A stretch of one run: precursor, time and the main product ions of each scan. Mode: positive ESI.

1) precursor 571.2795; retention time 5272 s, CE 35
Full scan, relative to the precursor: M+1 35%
strong (>30%): 286.229 458.332 486.289
medium (5-30%): 201.021 359.049 401.160 499.265
weak (<5%): 192.145 338.169 364.235 373.125 383.217 500.304 553.324

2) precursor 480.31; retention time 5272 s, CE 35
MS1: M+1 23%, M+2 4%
strong (>30%): 339.323 462.241
medium (5-30%): 419.169
weak (<5%): 195.131

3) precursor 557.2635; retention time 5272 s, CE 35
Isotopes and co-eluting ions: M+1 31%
strong (>30%): 237.144 401.175 472.212 486.245
medium (5-30%): 166.141 201.058 272.264 286.244 319.291 324.229 338.230 444.307 454.347 458.138

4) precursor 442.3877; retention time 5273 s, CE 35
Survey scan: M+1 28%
strong (>30%): 329.333 383.407
medium (5-30%): 281.018 328.265
weak (<5%): 143.962 204.085 274.939 339.965 377.841 406.897 410.303 411.336 415.288 425.187

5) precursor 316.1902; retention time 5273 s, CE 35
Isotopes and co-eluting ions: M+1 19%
strong (>30%): 179.096 213.077 231.093
medium (5-30%): 134.946 161.067 194.132 201.060
weak (<5%): 106.975 111.990 119.093 168.080 189.083 203.104 298.229

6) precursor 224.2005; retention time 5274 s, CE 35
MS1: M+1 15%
strong (>30%): 151.101 168.093
medium (5-30%): 68.945 80.953 82.968 92.908 94.954 104.998 106.970 108.926 123.040 132.967 154.125 182.924

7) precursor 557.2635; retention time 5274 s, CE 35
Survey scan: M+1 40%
strong (>30%): 237.185 401.160 472.283 486.343
medium (5-30%): 166.082 272.180 286.276 317.236 324.197 350.303 373.127 444.358 458.229 483.451

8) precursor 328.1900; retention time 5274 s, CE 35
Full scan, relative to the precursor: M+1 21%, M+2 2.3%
strong (>30%): 229.117 230.114
medium (5-30%): 311.267
weak (<5%): 161.101 199.071 200.109 310.344

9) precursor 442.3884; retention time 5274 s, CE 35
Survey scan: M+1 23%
strong (>30%): 329.349 383.257
medium (5-30%): 281.202 328.304
weak (<5%): 215.240 263.020 265.144 351.006 358.672 368.670 382.248 415.258 423.768 434.113

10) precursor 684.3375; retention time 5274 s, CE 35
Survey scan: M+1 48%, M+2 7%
strong (>30%): 571.290
weak (<5%): 286.340

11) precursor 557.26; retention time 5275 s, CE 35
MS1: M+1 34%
strong (>30%): 237.227 401.212 472.271 486.301
medium (5-30%): 166.013 200.954 272.149 286.202 319.248 324.264 338.278 373.212 444.368 458.257

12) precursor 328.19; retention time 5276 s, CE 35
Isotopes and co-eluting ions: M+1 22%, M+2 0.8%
strong (>30%): 229.068 230.093
weak (<5%): 160.977 198.990 310.149 311.136

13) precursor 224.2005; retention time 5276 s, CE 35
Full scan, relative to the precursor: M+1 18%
strong (>30%): 133.095 151.032 168.119
medium (5-30%): 68.917 82.945 92.930 94.993 104.875 109.017 123.105 139.992 154.082 182.121 182.922

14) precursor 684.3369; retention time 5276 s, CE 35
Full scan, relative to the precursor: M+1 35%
strong (>30%): 571.299
weak (<5%): 286.098

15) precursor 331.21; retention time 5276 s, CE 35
strong (>30%): 229.041 230.127
weak (<5%): 208.186 209.227 257.003 313.306

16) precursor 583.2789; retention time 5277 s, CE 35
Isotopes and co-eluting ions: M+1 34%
strong (>30%): 498.263 499.248 512.245
medium (5-30%): 272.233 286.169 298.212 312.250 427.176 470.259 513.348
weak (<5%): 227.104 299.246 376.203 484.261

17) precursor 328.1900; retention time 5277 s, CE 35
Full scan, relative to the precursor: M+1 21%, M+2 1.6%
strong (>30%): 229.151 230.176
weak (<5%): 161.050 310.119 311.207

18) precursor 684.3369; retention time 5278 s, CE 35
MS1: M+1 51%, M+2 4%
strong (>30%): 571.364
weak (<5%): 286.231

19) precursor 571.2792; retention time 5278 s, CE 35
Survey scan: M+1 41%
strong (>30%): 286.157 486.216 487.252
medium (5-30%): 201.034 287.268 359.229 401.184 402.222 458.250 459.363
weak (<5%): 312.138 338.220 442.339 468.419

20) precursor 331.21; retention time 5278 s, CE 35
strong (>30%): 229.092 230.095
weak (<5%): 231.157 313.174

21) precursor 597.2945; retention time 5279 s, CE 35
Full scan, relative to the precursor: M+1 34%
strong (>30%): 286.150 312.269 512.209
medium (5-30%): 201.023 227.148 399.201 427.138 484.346
weak (<5%): 196.986 199.146 385.346 390.257 468.276 470.392

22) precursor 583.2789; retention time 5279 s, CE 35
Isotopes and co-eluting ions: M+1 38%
strong (>30%): 498.230 499.246 512.258
medium (5-30%): 272.192 286.202 298.192 312.225 427.205 470.266 484.264 513.337
weak (<5%): 201.116 299.111 376.312

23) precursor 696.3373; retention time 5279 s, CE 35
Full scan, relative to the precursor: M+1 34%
strong (>30%): 583.306
weak (<5%): 298.233 498.306 598.788

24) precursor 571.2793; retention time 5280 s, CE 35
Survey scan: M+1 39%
strong (>30%): 286.196 486.227 487.248
medium (5-30%): 201.035 287.277 312.227 401.226 458.222 459.383
weak (<5%): 260.284 359.201 364.326 402.251 468.389

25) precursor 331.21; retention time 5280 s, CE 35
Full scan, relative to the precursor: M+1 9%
strong (>30%): 229.085 230.115
weak (<5%): 208.087 209.079 230.943 257.021 258.298 301.291 313.314

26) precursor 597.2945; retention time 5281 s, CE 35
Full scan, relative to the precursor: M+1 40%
strong (>30%): 286.158 312.246 512.330
medium (5-30%): 201.117 227.137 399.185 427.229 484.466
weak (<5%): 199.013 277.166 390.293 468.333 470.279 494.403

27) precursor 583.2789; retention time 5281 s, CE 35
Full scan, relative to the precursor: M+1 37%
strong (>30%): 498.249 499.228 512.268
medium (5-30%): 272.209 286.171 298.102 312.151 427.155 470.227 513.359
weak (<5%): 201.121 227.086 471.409 484.297

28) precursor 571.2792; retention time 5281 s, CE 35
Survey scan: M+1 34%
strong (>30%): 286.151 486.229
medium (5-30%): 201.084 287.199 312.168 401.119 458.252 459.305 487.321
weak (<5%): 227.026 260.170 359.160 364.313 402.154

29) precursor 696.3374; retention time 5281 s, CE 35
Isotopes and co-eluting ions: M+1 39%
strong (>30%): 583.302
weak (<5%): 312.080 498.269 512.347 598.695

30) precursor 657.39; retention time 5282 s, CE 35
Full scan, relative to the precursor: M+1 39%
strong (>30%): 328.294 329.271 625.358 639.415
medium (5-30%): 229.034 330.243 378.283 402.929 584.315 585.306 621.376 629.282 632.989 638.415

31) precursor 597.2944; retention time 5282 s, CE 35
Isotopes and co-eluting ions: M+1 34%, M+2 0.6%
strong (>30%): 286.169 312.185 512.346
medium (5-30%): 201.085 227.130 484.279
weak (<5%): 199.126 255.092 390.402 399.300 427.263 444.335 470.326 494.349

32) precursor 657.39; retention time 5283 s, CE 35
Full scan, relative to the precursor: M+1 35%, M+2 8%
strong (>30%): 328.207 329.348
medium (5-30%): 230.157 330.233 370.198 392.919 430.377 454.303 476.576 545.279 583.065 624.995 638.642 639.447

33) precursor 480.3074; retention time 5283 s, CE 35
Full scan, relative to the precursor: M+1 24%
strong (>30%): 463.223
medium (5-30%): 339.346 420.209
weak (<5%): 471.690

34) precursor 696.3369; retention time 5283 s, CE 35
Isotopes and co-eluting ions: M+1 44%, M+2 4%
strong (>30%): 583.289
weak (<5%): 272.316 286.279 298.245 498.391 597.445

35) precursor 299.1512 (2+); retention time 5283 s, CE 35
strong (>30%): 286.185 312.187
medium (5-30%): 227.068 287.244 313.242
weak (<5%): 112.019 201.119 228.086 281.295

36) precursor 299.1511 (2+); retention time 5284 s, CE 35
strong (>30%): 286.175 312.199
medium (5-30%): 227.055 287.239 313.179
weak (<5%): 112.023 201.031 228.091 281.340

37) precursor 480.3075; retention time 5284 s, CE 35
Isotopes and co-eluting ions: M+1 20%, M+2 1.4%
strong (>30%): 340.301 462.374 463.284
medium (5-30%): 339.295 420.178
weak (<5%): 254.929 266.259 419.114

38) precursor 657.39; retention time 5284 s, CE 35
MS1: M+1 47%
strong (>30%): 328.177 329.153 330.335 629.246 639.359
medium (5-30%): 229.227 230.155 422.355 429.882 544.108 572.380 584.192 607.214 625.237

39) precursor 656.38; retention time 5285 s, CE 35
strong (>30%): 328.193 329.206 628.362
medium (5-30%): 229.178 413.184 535.442 548.944 571.534 583.578 598.542 637.507 638.523
weak (<5%): 287.046 597.509

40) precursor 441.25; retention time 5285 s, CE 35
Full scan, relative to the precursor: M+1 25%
strong (>30%): 328.206
weak (<5%): 397.110 423.273

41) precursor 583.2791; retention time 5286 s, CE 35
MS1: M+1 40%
strong (>30%): 498.245 512.315
medium (5-30%): 272.122 286.191 298.237 427.270 470.357
weak (<5%): 201.002 227.068 312.252 350.288 376.313 399.258 484.242

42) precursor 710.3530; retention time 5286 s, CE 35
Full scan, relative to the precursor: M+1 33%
strong (>30%): 597.248
weak (<5%): 286.172 312.287

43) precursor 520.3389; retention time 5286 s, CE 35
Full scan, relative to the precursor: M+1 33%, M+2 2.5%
strong (>30%): 502.425
medium (5-30%): 184.083

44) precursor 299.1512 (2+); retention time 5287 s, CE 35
strong (>30%): 286.147 312.207
medium (5-30%): 227.022 287.237 313.273
weak (<5%): 112.041 201.136 228.157 281.022

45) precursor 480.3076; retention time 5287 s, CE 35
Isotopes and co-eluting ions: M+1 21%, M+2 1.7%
strong (>30%): 340.395 463.331
medium (5-30%): 339.402 462.365
weak (<5%): 308.957 420.240 438.226

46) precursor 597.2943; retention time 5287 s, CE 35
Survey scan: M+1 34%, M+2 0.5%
strong (>30%): 286.160 312.164
medium (5-30%): 201.089 227.115 287.309 313.233 512.194 513.276
weak (<5%): 197.139 199.083 228.127 427.118 470.357 484.326

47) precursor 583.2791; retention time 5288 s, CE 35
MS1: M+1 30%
strong (>30%): 498.262 512.244
medium (5-30%): 272.249 286.192 298.140 312.216 427.172 470.366
weak (<5%): 201.117 227.107 376.242 399.237 461.347 484.367

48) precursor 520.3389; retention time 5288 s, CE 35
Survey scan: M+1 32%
strong (>30%): 502.512
medium (5-30%): 183.990

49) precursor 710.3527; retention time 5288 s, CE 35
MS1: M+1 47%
strong (>30%): 597.197
weak (<5%): 286.209 312.198 691.646

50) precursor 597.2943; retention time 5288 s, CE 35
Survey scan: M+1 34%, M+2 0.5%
strong (>30%): 286.164 287.182 312.205 313.160 513.305
medium (5-30%): 201.162 202.161 227.051 228.051 288.254 314.247 471.335 512.252 514.307

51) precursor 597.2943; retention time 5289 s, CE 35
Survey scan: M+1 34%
strong (>30%): 286.169 312.186
medium (5-30%): 201.020 227.031 228.056 287.233 313.276 512.225 513.375
weak (<5%): 169.152 199.082 427.309 470.325 494.207

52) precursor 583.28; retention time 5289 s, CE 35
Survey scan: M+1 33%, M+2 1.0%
strong (>30%): 498.307 512.270
medium (5-30%): 227.154 272.203 286.247 298.199 312.245 376.164 427.216 470.335
weak (<5%): 201.066 399.245 484.421 565.528

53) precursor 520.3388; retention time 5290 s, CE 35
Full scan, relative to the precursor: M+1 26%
strong (>30%): 502.440
medium (5-30%): 184.076
weak (<5%): 258.019 337.500

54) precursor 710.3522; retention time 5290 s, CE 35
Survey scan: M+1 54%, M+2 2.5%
strong (>30%): 597.303
weak (<5%): 286.313 312.193

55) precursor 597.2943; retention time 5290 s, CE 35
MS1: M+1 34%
strong (>30%): 227.156 286.174 287.161 312.200 313.139
medium (5-30%): 201.062 202.094 228.058 288.339 314.227 485.013 512.606 513.313 514.365

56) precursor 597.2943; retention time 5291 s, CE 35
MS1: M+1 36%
strong (>30%): 286.154 312.199
medium (5-30%): 201.080 226.995 287.239 313.235 512.262 513.411
weak (<5%): 197.177 199.175 228.089 427.235 470.294 484.324

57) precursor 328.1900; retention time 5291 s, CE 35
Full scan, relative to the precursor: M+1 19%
strong (>30%): 229.093
weak (<5%): 310.113

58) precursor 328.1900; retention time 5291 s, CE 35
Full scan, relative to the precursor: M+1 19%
strong (>30%): 229.088
weak (<5%): 230.077 231.177 312.241

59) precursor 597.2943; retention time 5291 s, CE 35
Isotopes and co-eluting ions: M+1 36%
strong (>30%): 286.185 287.215 312.238 313.197 513.283
medium (5-30%): 201.020 202.149 227.091 228.072 314.289 514.242
weak (<5%): 288.206 428.275 512.259

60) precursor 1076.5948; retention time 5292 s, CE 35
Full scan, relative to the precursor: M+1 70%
strong (>30%): 445.662 480.491 584.993 597.249 727.744 739.051 959.751 1058.168
medium (5-30%): 462.316 937.850

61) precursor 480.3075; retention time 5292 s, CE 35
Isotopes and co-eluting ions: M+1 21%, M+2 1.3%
strong (>30%): 339.311 462.212
medium (5-30%): 419.194

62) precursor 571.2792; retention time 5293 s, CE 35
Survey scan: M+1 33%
strong (>30%): 286.134 486.304
medium (5-30%): 201.102 312.120 401.251 458.306
weak (<5%): 170.974 227.144 260.183 284.222 338.147 442.340 552.491 553.463

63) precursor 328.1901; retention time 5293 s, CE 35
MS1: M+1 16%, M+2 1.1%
strong (>30%): 229.087
weak (<5%): 310.190

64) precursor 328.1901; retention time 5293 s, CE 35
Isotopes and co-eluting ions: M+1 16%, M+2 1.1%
strong (>30%): 229.083
weak (<5%): 230.192 231.183

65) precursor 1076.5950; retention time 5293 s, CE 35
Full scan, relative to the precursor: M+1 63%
strong (>30%): 480.110 597.420 755.130 1002.310 1058.043
medium (5-30%): 462.504 991.691 1058.695
weak (<5%): 394.088 802.641

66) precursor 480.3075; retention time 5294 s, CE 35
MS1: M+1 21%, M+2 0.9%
strong (>30%): 339.314 462.208
medium (5-30%): 419.065

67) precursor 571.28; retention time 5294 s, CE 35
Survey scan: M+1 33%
strong (>30%): 286.248 486.250
medium (5-30%): 201.038 312.214 458.256
weak (<5%): 227.153 260.182 284.205 338.204 373.260 401.301 444.271 552.548 553.638

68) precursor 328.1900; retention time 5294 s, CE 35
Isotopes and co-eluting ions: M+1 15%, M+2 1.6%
strong (>30%): 229.122
weak (<5%): 161.118 255.071 297.174 310.214

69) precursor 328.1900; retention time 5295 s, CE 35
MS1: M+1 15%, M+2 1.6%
strong (>30%): 229.110
medium (5-30%): 230.258
weak (<5%): 231.172

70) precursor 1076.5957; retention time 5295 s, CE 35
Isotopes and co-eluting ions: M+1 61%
strong (>30%): 480.290
medium (5-30%): 339.330 462.242 597.362 1057.278 1058.049
weak (<5%): 426.729 994.784

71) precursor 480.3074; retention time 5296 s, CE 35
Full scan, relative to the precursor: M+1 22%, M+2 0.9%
strong (>30%): 339.401 462.223
medium (5-30%): 419.274

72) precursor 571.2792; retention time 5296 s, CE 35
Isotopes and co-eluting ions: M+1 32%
strong (>30%): 286.225 486.257
medium (5-30%): 201.061 312.172 401.219 458.343
weak (<5%): 183.999 227.138 260.174 284.185 338.258 373.204 444.318 552.463

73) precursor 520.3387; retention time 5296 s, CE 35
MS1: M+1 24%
strong (>30%): 502.451 503.430
medium (5-30%): 184.009
weak (<5%): 185.050

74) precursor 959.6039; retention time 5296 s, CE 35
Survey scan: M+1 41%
strong (>30%): 480.256
medium (5-30%): 462.305
weak (<5%): 339.412 416.355 473.278 598.663 620.911 674.459 677.532 828.615 862.871 901.307 943.990

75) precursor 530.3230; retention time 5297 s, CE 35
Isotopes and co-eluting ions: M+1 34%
strong (>30%): 389.380 512.258
medium (5-30%): 469.335
weak (<5%): 297.143 315.178 358.421 487.275 512.885

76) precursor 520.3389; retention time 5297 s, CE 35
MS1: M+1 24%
strong (>30%): 502.409
medium (5-30%): 183.992 503.515

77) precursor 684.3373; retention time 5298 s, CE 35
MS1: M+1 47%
strong (>30%): 571.353
medium (5-30%): 286.159

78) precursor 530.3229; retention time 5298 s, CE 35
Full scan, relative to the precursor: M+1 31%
strong (>30%): 389.383 512.247
medium (5-30%): 469.280
weak (<5%): 297.145 315.323 358.412 432.481 487.311

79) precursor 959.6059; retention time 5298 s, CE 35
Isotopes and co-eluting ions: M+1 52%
strong (>30%): 480.295
medium (5-30%): 339.403 462.154
weak (<5%): 303.342 466.299 608.188 634.458 645.294 694.843 832.693 915.220 940.250 941.323

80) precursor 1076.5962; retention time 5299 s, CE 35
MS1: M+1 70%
strong (>30%): 480.351 558.658 597.192 659.693 1022.259 1027.236 1059.474
medium (5-30%): 462.561 463.340 481.260 687.898 788.712 1040.519

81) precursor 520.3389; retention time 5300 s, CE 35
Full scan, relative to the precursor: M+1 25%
strong (>30%): 502.412 503.413
medium (5-30%): 183.959
weak (<5%): 185.065

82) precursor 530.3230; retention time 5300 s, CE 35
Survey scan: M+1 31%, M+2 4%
strong (>30%): 389.327 512.313
medium (5-30%): 469.288
weak (<5%): 487.319

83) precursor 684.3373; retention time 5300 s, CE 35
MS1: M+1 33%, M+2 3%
strong (>30%): 571.244
weak (<5%): 286.216

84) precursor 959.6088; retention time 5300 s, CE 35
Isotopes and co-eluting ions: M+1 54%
strong (>30%): 480.290
medium (5-30%): 462.179
weak (<5%): 419.773 498.479 630.357 738.148 897.210 905.098 935.879 941.168

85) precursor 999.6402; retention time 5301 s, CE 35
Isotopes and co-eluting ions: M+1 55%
strong (>30%): 877.640 903.607 938.354
medium (5-30%): 401.949 678.543 950.637 985.385

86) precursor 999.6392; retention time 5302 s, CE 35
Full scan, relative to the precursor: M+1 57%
strong (>30%): 525.243 673.105 713.431 895.389 978.924
medium (5-30%): 274.052 403.078 572.343 797.442 867.658 889.342 982.874

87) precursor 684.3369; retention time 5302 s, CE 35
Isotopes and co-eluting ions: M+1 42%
strong (>30%): 571.248
weak (<5%): 286.274

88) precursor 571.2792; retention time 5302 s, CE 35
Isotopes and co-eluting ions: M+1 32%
strong (>30%): 286.195 486.212 487.340
medium (5-30%): 201.009 227.102 260.204 287.267 312.291 401.246 458.172
weak (<5%): 284.167 459.145 468.400 553.389

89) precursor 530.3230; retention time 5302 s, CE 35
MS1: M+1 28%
strong (>30%): 389.379 390.474 512.268 513.376
medium (5-30%): 469.373 470.350
weak (<5%): 358.327 359.440 487.440 488.369

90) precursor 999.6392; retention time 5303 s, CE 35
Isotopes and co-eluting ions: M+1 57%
strong (>30%): 435.409 542.331 765.646 970.165 982.325
medium (5-30%): 311.985 456.361 490.589 954.665 957.252

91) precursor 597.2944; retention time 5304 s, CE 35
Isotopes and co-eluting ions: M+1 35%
strong (>30%): 286.144 312.181
medium (5-30%): 201.065 227.006 512.350
weak (<5%): 199.118 260.098 399.006 427.313 470.202 484.487 525.981 542.765 582.440

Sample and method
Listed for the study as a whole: food metagenome, blank sample
Instrument: LTQ-FT (Thermo Fisher Scientific)
Run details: food: Pork sausage Vienna; organism: food metagenome
Study: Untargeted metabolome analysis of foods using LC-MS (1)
